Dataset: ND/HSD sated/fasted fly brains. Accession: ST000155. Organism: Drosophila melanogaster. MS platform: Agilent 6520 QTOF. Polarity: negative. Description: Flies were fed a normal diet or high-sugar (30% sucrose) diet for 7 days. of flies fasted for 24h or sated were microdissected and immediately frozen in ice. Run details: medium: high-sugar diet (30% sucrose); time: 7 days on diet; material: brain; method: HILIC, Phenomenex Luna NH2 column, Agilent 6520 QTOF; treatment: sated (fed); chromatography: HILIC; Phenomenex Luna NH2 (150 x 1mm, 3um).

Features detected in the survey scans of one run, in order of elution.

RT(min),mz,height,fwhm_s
1.59,192.902,1.3e3,76
1.59,212.074,8.8e2,18
1.59,292.888,8.7e2,12
1.60,177.039,9.8e2,7
1.60,176.979,7.1e2,9
1.60,677.539,6.9e2,6
1.62,431.138,1.6e3,13
1.62,193.053,1.2e3,43
1.62,235.181,1.2e3,24
1.62,699.417,1.1e3,7
1.64,598.520,2.1e3,17
1.64,681.300,1.3e3,7
1.64,568.502,1.3e3,11
1.64,714.412,1.2e3,9
1.64,622.542,1.1e3,10
1.64,239.058,1.1e3,8
1.64,121.031,8.2e2,15
1.64,594.511,8.1e2,11
1.64,439.324,6.5e2,5
1.65,424.329,2.0e3,10
1.65,524.276,1.9e3,9
1.65,653.302,1.8e3,13
1.65,223.028,1.1e3,14
1.65,529.459,7.4e2,7
1.65,597.332,6.5e2,7
1.65,209.067,6.3e2,21
1.67,1015.984,1.5e3,80
1.67,562.519,1.4e3,4
1.67,427.361,1.3e3,19
1.67,364.358,1.3e3,6
1.67,507.485,1.0e3,8
1.67,285.047,9.6e2,43
1.67,540.273,9.3e2,8
1.67,165.041,8.5e2,5
1.69,534.486,1.5e3,7
1.69,585.512,1.3e3,11
1.69,567.540,1.3e3,5
1.69,549.535,1.1e3,6
1.69,593.576,9.9e2,8
1.69,577.561,9.0e2,7
